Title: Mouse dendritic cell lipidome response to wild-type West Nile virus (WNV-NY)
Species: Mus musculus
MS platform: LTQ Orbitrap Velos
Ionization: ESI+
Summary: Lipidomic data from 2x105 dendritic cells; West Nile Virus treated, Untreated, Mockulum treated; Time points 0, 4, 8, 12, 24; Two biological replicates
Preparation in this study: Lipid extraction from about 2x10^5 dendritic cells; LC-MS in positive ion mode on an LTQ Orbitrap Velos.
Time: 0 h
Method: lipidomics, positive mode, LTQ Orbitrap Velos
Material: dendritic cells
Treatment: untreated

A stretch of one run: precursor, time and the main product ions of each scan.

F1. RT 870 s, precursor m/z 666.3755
{"peaks": [[271.2080, 6], [279.1172, 8], [335.1803, 11], [433.1581, 5], [453.1259, 6], [509.1898, 38], [565.2542, 16], [621.3159, 100]]}

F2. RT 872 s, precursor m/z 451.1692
{"peaks": [[387.2092, 14], [395.0912, 100], [395.8895, 4], [433.1764, 14]]}

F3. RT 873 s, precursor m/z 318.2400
{"peaks": [[240.2907, 13], [257.2029, 11], [262.1228, 14], [272.2566, 12], [282.3056, 13], [283.2561, 31], [289.3513, 12], [298.7134, 9], [301.2127, 100], [302.3676, 30]]}

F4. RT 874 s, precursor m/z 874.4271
{"peaks": [[245.1630, 10], [263.1910, 20], [280.1662, 59], [509.1566, 9], [539.1176, 45], [565.2158, 15], [595.2010, 100]]}

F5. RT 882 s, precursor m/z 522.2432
{"peaks": [[449.0943, 100], [466.1641, 10], [503.4313, 7], [504.3429, 18], [505.2096, 44], [513.6230, 5]]}

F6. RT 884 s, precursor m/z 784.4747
{"peaks": [[280.2474, 32], [368.2537, 97], [486.2596, 13], [487.2646, 14], [726.2771, 18], [727.3524, 17], [728.4526, 100], [749.5144, 13], [766.5043, 81], [767.5969, 36]]}

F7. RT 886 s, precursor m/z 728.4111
{"peaks": [[245.1958, 9], [263.3031, 14], [280.2479, 100], [393.0797, 23], [431.2040, 7], [449.1849, 77], [710.4390, 8]]}

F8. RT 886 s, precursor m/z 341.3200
{"peaks": [[95.0866, 69], [96.0579, 70], [109.0659, 100], [109.1024, 93], [123.1185, 47], [135.1185, 50], [179.1439, 87], [193.1597, 64], [249.2245, 81], [324.9904, 68]]}

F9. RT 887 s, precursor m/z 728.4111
{"peaks": [[263.1853, 13], [280.2480, 100], [393.0803, 31], [431.1896, 5], [449.1401, 81], [693.6031, 5], [710.6117, 8], [711.4155, 5]]}

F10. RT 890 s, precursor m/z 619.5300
{"peaks": [[320.3306, 19], [321.2332, 20], [322.2821, 19], [560.4728, 12], [561.5829, 10], [563.0889, 20], [582.7152, 10], [583.4766, 24], [601.5676, 100], [602.5533, 15]]}

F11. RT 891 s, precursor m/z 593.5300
{"peaks": [[309.3089, 100], [310.3615, 15], [327.3321, 30], [575.5467, 23], [576.4003, 8]]}

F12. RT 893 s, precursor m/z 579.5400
{"peaks": [[282.1541, 54], [295.3333, 43], [318.3607, 43], [320.2871, 41], [450.4833, 45], [523.3626, 25], [543.4463, 23], [544.4512, 28], [561.3062, 100], [562.4158, 76]]}

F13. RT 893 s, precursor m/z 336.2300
{"peaks": [[170.0126, 6], [188.0240, 5], [210.0437, 4], [220.1331, 16], [251.1631, 8], [318.2138, 62], [319.2303, 6], [319.2653, 5], [334.2085, 4], [336.2314, 100]]}

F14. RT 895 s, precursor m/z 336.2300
{"peaks": [[220.1272, 12], [280.2413, 5], [293.2293, 12], [318.3017, 100], [319.3025, 27]]}

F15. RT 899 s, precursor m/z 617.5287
{"peaks": [[320.2495, 100], [459.2761, 4], [531.3613, 5], [561.2278, 6], [573.2892, 9], [581.5004, 36], [582.2642, 10], [599.5197, 36], [600.5498, 38], [610.3442, 6]]}

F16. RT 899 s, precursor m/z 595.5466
{"peaks": [[407.0904, 18], [539.1734, 100], [540.2082, 11], [565.2830, 16], [577.6109, 11], [578.4830, 4]]}

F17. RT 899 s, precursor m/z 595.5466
{"peaks": [[407.0117, 19], [509.1296, 6], [539.1158, 100], [540.1854, 15], [565.1087, 20], [577.6288, 8]]}

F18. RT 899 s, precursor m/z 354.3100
{"peaks": [[103.0764, 100], [116.0543, 11], [318.2429, 71]]}

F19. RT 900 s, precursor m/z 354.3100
{"peaks": [[103.1086, 71], [172.1884, 6], [175.0872, 25], [267.0211, 27], [309.2219, 11], [318.2534, 100], [319.3215, 8], [325.4012, 13], [336.3880, 50], [337.3030, 25]]}

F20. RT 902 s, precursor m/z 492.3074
{"peaks": [[195.0024, 100], [447.3709, 6], [474.3224, 21], [475.4303, 13], [483.9662, 8]]}

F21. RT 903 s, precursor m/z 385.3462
{"peaks": [[91.0589, 12], [95.0864, 16], [127.0795, 11], [127.8646, 12], [204.8747, 13], [269.1668, 25], [286.8409, 12], [325.2312, 100], [329.1902, 47]]}

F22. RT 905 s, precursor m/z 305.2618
{"peaks": [[151.1118, 41], [161.1581, 9], [179.0412, 28], [205.0815, 9], [221.0783, 13], [249.1719, 16], [259.2661, 11], [277.2587, 20], [287.1847, 100], [288.2005, 83]]}

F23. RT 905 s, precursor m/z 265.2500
{"peaks": [[109.1021, 1], [113.9454, 1], [149.1356, 1], [200.9040, 1], [221.0617, 2], [250.1064, 1], [259.0233, 1], [265.2461, 100]]}

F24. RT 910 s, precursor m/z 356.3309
{"peaks": [[237.1487, 15], [238.2561, 16], [256.2931, 12], [283.2706, 22], [284.2511, 90], [292.3350, 7], [310.2837, 7], [318.3388, 28], [338.2831, 100], [339.3310, 12]]}

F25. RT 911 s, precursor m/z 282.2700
{"peaks": [[247.2323, 37], [264.2090, 11], [265.2197, 100], [265.8520, 4]]}

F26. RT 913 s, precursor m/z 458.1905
{"peaks": [[120.0221, 19], [138.0328, 12], [215.1452, 22], [265.1012, 20], [271.2082, 29], [279.1172, 15], [326.1912, 26], [394.2178, 20], [402.1269, 44], [458.1898, 100]]}

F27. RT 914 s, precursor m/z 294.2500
{"peaks": [[151.1133, 7], [161.1341, 6], [170.1193, 15], [179.1450, 7], [231.2130, 9], [241.1976, 7], [249.2241, 8], [259.2084, 17], [276.2350, 8], [277.2192, 100]]}

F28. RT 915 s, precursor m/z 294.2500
{"peaks": [[170.1209, 26], [210.2256, 8], [224.1630, 5], [231.1754, 5], [241.1635, 5], [259.1926, 17], [276.2196, 58], [277.2153, 100]]}

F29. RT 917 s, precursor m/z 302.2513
{"peaks": [[202.1819, 18], [240.2166, 28], [245.1717, 22], [246.1327, 17], [255.1931, 19], [259.2719, 25], [260.2519, 23], [274.2503, 18], [284.2177, 60], [285.2609, 100]]}

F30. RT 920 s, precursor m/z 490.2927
{"peaks": [[116.0540, 36], [116.9692, 26], [150.0407, 4], [195.0381, 100], [284.0466, 7], [417.1620, 9]]}

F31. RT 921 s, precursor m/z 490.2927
{"peaks": [[194.9983, 100], [417.2980, 7], [427.4561, 4], [445.4313, 5], [472.3564, 21], [473.3540, 15]]}

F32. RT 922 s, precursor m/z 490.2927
{"peaks": [[194.9833, 100], [472.3356, 17], [473.3683, 10]]}

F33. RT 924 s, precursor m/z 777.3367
{"peaks": [[436.3429, 7], [480.3994, 19], [692.2988, 7], [701.5546, 7], [718.0243, 17], [732.7684, 9], [733.6583, 7], [745.8143, 18], [759.5688, 100], [760.5573, 44]]}

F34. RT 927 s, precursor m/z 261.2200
{"peaks": [[135.1319, 8], [147.1579, 8], [149.1195, 14], [153.1438, 8], [161.1036, 7], [163.1428, 22], [173.1401, 6], [177.1342, 9], [233.2081, 10], [243.2395, 100]]}

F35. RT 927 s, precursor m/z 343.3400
{"peaks": [[91.9222, 83], [106.8518, 62], [113.9966, 73], [127.8906, 76], [199.1780, 62], [217.1452, 100], [315.3549, 68], [333.3881, 75]]}

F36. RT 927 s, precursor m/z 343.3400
{"peaks": [[243.1553, 4], [261.2802, 7], [280.2766, 100], [297.2772, 5], [298.2612, 12], [313.0630, 4], [325.3322, 11], [326.2932, 6]]}

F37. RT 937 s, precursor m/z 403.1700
{"peaks": [[114.0730, 44], [216.1915, 43], [251.8626, 58], [302.2968, 42], [335.8335, 41], [340.2839, 44], [347.1110, 100], [355.7006, 45], [364.0159, 41], [389.2811, 51]]}

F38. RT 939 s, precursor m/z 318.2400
{"peaks": [[286.1380, 4], [301.1945, 22], [302.2280, 100]]}

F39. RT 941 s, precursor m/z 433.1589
{"peaks": [[223.0028, 10], [245.0130, 12], [279.0729, 31], [320.9650, 44], [335.0902, 10], [377.0716, 93], [387.2718, 10], [398.3428, 25], [415.3153, 17], [416.3770, 100]]}

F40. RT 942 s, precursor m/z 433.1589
{"peaks": [[215.1500, 9], [223.0112, 11], [245.0025, 15], [279.0734, 35], [321.0407, 44], [377.1094, 98], [387.2495, 10], [398.3815, 24], [415.3366, 14], [416.3956, 100]]}

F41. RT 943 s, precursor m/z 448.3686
{"peaks": [[147.0833, 29], [169.7997, 28], [196.1163, 36], [259.1923, 51], [313.2412, 88], [315.2375, 40], [347.1091, 100], [385.2718, 58], [392.1221, 47], [431.2849, 90]]}

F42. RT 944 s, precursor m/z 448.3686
{"peaks": [[385.2653, 100], [393.0322, 20], [403.2385, 80], [430.3270, 5], [431.2321, 21]]}

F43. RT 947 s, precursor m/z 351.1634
{"peaks": [[133.0296, 12], [193.0666, 100], [201.0484, 10], [221.0984, 11], [231.0826, 10], [233.0619, 23], [249.0935, 11], [259.0781, 26], [277.0889, 82], [295.0912, 48]]}

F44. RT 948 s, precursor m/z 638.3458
{"peaks": [[393.0911, 10], [394.0946, 6], [525.1851, 7], [526.1883, 27], [581.2502, 15], [582.2518, 100]]}

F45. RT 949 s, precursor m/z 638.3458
{"peaks": [[526.3615, 4], [581.3130, 14], [582.3196, 100], [583.2748, 4], [620.3870, 4], [621.4059, 11]]}

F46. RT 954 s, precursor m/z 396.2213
{"peaks": [[126.0926, 5], [193.0665, 10], [277.0888, 100], [295.0992, 5], [318.2135, 20], [336.2240, 17], [378.2351, 49]]}

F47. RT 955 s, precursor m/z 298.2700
{"peaks": [[95.0864, 8], [96.0904, 5], [109.1019, 12], [123.1184, 5], [150.9743, 5], [154.1314, 10], [245.2168, 9], [281.2402, 18], [298.2674, 100]]}

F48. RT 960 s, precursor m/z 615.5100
{"peaks": [[318.2970, 60], [319.2812, 87], [320.2864, 40], [501.2950, 10], [556.2411, 12], [583.4333, 11], [597.4025, 65], [598.4181, 100], [599.6473, 28], [606.2875, 10]]}

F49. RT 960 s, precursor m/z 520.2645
{"peaks": [[127.8908, 5], [133.0876, 11], [208.0013, 8], [240.9641, 11], [302.2476, 10], [313.2797, 5], [353.1906, 18], [392.1042, 5], [473.3741, 10], [475.2414, 100]]}

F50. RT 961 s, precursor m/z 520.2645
{"peaks": [[182.2148, 7], [475.3599, 35], [502.3098, 17], [503.2760, 100]]}

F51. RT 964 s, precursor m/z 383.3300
{"peaks": [[109.1024, 11], [121.1019, 13], [163.1496, 20], [171.1512, 12], [175.1490, 17], [186.1299, 22], [279.2354, 46], [296.2601, 43], [327.0818, 100], [341.1227, 12]]}

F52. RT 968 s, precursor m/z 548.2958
{"peaks": [[217.1011, 35], [353.1911, 12], [447.1740, 36], [503.2372, 100]]}

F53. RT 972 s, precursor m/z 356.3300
{"peaks": [[199.1152, 39], [200.1235, 15], [255.1787, 81], [256.2082, 100], [297.3488, 16], [300.2498, 66], [311.3580, 36], [318.2768, 15], [338.3407, 41], [339.2986, 41]]}

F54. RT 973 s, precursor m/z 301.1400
{"peaks": [[154.8463, 1], [171.0077, 1], [204.9914, 1], [240.2347, 7], [245.0808, 16], [255.2142, 2], [301.1440, 100]]}

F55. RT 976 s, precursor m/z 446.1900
{"peaks": [[241.1523, 12], [335.1576, 12], [353.1417, 7], [361.0529, 14], [417.1060, 100]]}

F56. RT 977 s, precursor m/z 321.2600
{"peaks": [[207.1281, 8], [247.1883, 7], [261.1585, 10], [265.2266, 21], [285.2329, 14], [289.1545, 23], [293.1902, 21], [303.2640, 90], [304.2562, 38], [321.2600, 100]]}

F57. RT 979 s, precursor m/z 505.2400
{"peaks": [[217.0558, 7], [218.1123, 5], [354.1815, 5], [355.1779, 5], [369.1499, 6], [447.2325, 15], [448.1968, 72], [449.1782, 100]]}

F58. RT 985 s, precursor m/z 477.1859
{"peaks": [[289.0265, 16], [365.0584, 6], [421.1216, 100], [477.1845, 55]]}

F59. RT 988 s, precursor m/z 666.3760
{"peaks": [[215.1452, 7], [223.0542, 18], [271.2088, 13], [279.1174, 23], [335.1811, 8], [433.1588, 28], [453.1275, 26], [509.1903, 57], [565.2529, 9], [621.3167, 100]]}

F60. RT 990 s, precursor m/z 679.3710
{"peaks": [[366.2656, 100], [368.3370, 54], [382.2640, 67], [436.4492, 33], [603.6183, 39], [625.2588, 34], [647.4410, 28], [661.3693, 81], [662.4943, 96], [664.4975, 50]]}

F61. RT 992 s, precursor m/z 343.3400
{"peaks": [[149.1345, 13], [175.1115, 8], [247.1730, 15], [256.2599, 10], [261.1875, 100], [273.1873, 64], [289.2662, 8], [297.2607, 67], [325.0449, 14], [326.2509, 12]]}

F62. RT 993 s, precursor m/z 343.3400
{"peaks": [[243.0940, 4], [247.2090, 5], [261.1165, 80], [273.1596, 8], [280.2253, 100], [297.2147, 23], [298.2239, 12], [325.2034, 14]]}

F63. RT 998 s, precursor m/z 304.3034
{"peaks": [[212.2533, 70], [215.2254, 4], [244.2066, 4], [258.2664, 4], [261.2933, 4], [268.2379, 4], [276.1863, 5], [286.2653, 18], [287.2106, 13], [304.3074, 100]]}

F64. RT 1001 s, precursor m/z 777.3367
{"peaks": [[477.2413, 12], [563.5084, 9], [657.5226, 10], [718.4073, 10], [721.3159, 10], [724.9799, 12], [742.7819, 21], [745.7157, 16], [759.3135, 100], [760.5164, 83]]}

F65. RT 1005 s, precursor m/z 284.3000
{"peaks": [[158.1599, 14], [222.9653, 6], [228.1492, 8], [231.2646, 6], [239.1392, 9], [248.2823, 8], [249.2105, 51], [252.2403, 5], [266.2072, 44], [267.1861, 100]]}

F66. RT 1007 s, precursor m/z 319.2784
{"peaks": [[133.1452, 16], [151.1683, 17], [179.1846, 9], [221.1261, 10], [233.0801, 10], [263.1397, 41], [287.3462, 20], [291.2453, 32], [301.2565, 100], [302.3474, 54]]}

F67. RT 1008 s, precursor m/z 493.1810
{"peaks": [[147.1185, 7], [181.0279, 6], [260.9953, 61], [337.0273, 19], [369.1868, 32], [393.0909, 59], [449.1537, 100], [493.1808, 33]]}

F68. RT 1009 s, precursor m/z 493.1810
{"peaks": [[369.2056, 100], [369.8280, 4], [393.1077, 93], [437.1436, 27], [449.1697, 62]]}

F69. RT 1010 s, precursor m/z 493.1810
{"peaks": [[369.1719, 100], [393.0735, 92], [437.1198, 25], [449.1302, 57]]}

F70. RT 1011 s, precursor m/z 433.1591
{"peaks": [[215.0967, 9], [222.9879, 9], [244.9784, 13], [279.0617, 30], [320.9698, 50], [322.9204, 5], [335.1782, 8], [377.0797, 100], [415.3392, 12], [416.3708, 19]]}

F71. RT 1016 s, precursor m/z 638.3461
{"peaks": [[393.0911, 9], [394.0939, 7], [525.1851, 8], [526.1880, 29], [581.2480, 13], [582.2515, 100]]}

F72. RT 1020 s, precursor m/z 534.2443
{"peaks": [[449.1690, 14], [478.4700, 7], [488.4150, 5], [489.3242, 7], [506.2447, 8], [515.7273, 8], [516.5914, 18], [517.2560, 100]]}

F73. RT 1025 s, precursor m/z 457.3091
{"peaks": [[98.0977, 11], [149.9232, 5], [156.1397, 100], [157.1432, 54], [199.0737, 5], [236.1796, 5], [384.1066, 5], [399.2451, 5], [411.2946, 7], [439.2866, 6]]}

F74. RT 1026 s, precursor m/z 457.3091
{"peaks": [[156.0566, 9], [157.1631, 7], [235.1320, 4], [399.2118, 100], [411.3225, 14], [439.3317, 20], [440.2181, 5]]}

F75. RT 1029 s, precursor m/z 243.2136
{"peaks": [[131.0499, 19], [133.0868, 32], [145.0872, 49], [147.1064, 33], [159.1403, 76], [161.0800, 49], [173.0986, 98], [187.1464, 100], [201.1806, 62], [215.2083, 37]]}

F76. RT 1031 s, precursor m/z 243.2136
{"peaks": [[121.1367, 25], [145.1260, 43], [147.1286, 47], [159.0425, 70], [161.1098, 66], [173.0429, 93], [187.1436, 100], [201.1689, 41], [215.2007, 50], [225.2590, 34]]}

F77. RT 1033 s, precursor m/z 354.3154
{"peaks": [[103.0809, 45], [175.1288, 29], [267.1404, 19], [280.2838, 33], [282.3004, 14], [296.2501, 55], [309.1371, 42], [309.8580, 15], [336.2490, 78], [337.2403, 100]]}

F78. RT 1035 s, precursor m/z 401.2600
{"peaks": [[98.9854, 21], [101.0973, 35], [143.0119, 35], [145.0161, 22], [199.0751, 100], [200.0785, 74], [201.0795, 91], [300.1689, 15], [301.1705, 39], [401.2611, 21]]}

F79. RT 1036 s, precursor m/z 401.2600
{"peaks": [[198.9904, 8], [200.0294, 8], [201.0486, 9], [299.1372, 21], [300.1388, 50], [301.1273, 100]]}

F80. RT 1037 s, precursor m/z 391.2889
{"peaks": [[113.1188, 32], [148.9959, 90], [167.0197, 17], [261.2241, 20], [279.1380, 100], [335.2228, 15], [345.1966, 8], [359.2611, 10], [373.2649, 42], [374.2735, 24]]}

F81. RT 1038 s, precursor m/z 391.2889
{"peaks": [[113.0934, 22], [148.9793, 100], [167.0164, 23], [261.0876, 15], [279.1041, 82], [319.3062, 10], [335.3275, 16], [359.3371, 10], [373.2678, 61], [374.2746, 10]]}

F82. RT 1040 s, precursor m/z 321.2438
{"peaks": [[156.1394, 1], [233.1560, 3], [289.2314, 2], [304.2302, 5], [321.2411, 100]]}

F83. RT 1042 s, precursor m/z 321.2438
{"peaks": [[156.1421, 97], [233.1590, 92], [235.2220, 14], [261.2755, 9], [265.1984, 23], [286.2448, 10], [289.2366, 30], [293.1735, 10], [303.2520, 100], [304.2252, 53]]}

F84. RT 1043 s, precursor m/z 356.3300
{"peaks": [[108.0456, 18], [121.0664, 21], [165.0925, 24], [227.1297, 67], [266.1855, 52], [283.1928, 22], [284.1959, 52], [285.0125, 38], [286.0126, 100], [356.3346, 12]]}

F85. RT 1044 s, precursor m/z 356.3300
{"peaks": [[227.1090, 100], [266.1883, 8], [311.3370, 10], [339.2564, 57]]}

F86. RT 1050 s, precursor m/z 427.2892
{"peaks": [[219.1708, 5], [315.1761, 100], [321.3088, 5], [329.2210, 13], [339.2526, 5], [381.3459, 6], [391.3128, 7], [409.3010, 25]]}

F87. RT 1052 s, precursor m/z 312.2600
{"peaks": [[142.1198, 100], [172.1291, 84], [269.7656, 5], [294.1240, 9]]}

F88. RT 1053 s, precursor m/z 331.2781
{"peaks": [[108.1423, 22], [175.0835, 15], [253.0458, 42], [254.9991, 24], [259.2372, 24], [275.1509, 30], [285.2402, 12], [295.3344, 20], [313.2701, 100], [314.3401, 48]]}

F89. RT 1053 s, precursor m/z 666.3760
{"peaks": [[223.0540, 18], [250.1549, 7], [271.2083, 12], [279.1168, 24], [335.1803, 8], [433.1580, 26], [453.1272, 22], [509.1898, 56], [565.2523, 8], [621.3162, 100]]}

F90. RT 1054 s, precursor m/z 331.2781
{"peaks": [[252.9626, 59], [255.0737, 29], [271.2692, 17], [275.0732, 18], [295.2934, 13], [299.2332, 27], [303.2744, 17], [313.2653, 100], [314.2585, 38], [315.2698, 17]]}

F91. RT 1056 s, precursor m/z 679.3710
{"peaks": [[350.2787, 34], [352.3139, 28], [382.2950, 36], [424.5107, 27], [436.3734, 50], [508.3385, 29], [591.2787, 35], [623.3433, 65], [661.6389, 55], [662.6302, 100]]}

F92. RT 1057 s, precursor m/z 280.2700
{"peaks": [[127.0702, 5], [128.0672, 4], [165.1480, 4], [244.2240, 4], [245.2261, 43], [262.2337, 16], [263.2746, 100]]}

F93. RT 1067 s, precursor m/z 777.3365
{"peaks": [[231.1192, 33], [233.1265, 35], [347.2451, 52], [348.1954, 39], [349.3827, 27], [406.3103, 28], [696.4833, 26], [759.0294, 49], [760.0763, 100], [760.8401, 32]]}

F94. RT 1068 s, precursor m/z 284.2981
{"peaks": [[88.1161, 8], [158.1781, 61], [170.1965, 13], [223.0366, 6], [231.2479, 6], [248.2484, 8], [249.1969, 38], [256.2426, 39], [266.1577, 73], [267.2041, 100]]}

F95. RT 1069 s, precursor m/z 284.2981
{"peaks": [[127.1703, 5], [139.1675, 5], [158.1633, 62], [228.2234, 8], [242.2595, 6], [249.2372, 48], [256.2620, 45], [266.2563, 89], [267.2502, 100]]}

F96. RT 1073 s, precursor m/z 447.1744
{"peaks": [[176.9857, 27], [215.1345, 13], [241.1620, 34], [271.1997, 15], [279.1275, 13], [335.1229, 56], [361.1257, 27], [391.1239, 100], [417.1992, 44], [418.1762, 17]]}

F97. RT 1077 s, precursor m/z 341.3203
{"peaks": [[279.2025, 4], [281.2278, 14], [296.2463, 100], [299.1990, 18], [323.2879, 14], [324.2057, 5]]}

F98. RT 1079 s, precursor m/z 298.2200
{"peaks": [[245.2209, 5], [263.2320, 15], [280.2635, 25], [281.2415, 100]]}

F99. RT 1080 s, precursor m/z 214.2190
{"peaks": [[57.0846, 7], [102.1378, 18], [128.1171, 7], [141.1246, 10], [158.0434, 81], [172.1551, 10], [173.0084, 7], [179.1577, 10], [196.1246, 100], [197.0950, 48]]}

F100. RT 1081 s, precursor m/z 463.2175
{"peaks": [[95.0268, 10], [147.1183, 19], [275.0108, 100], [321.0303, 11], [351.0426, 44], [369.1691, 27], [377.0946, 11], [407.1066, 96], [445.3478, 19], [446.3543, 16]]}
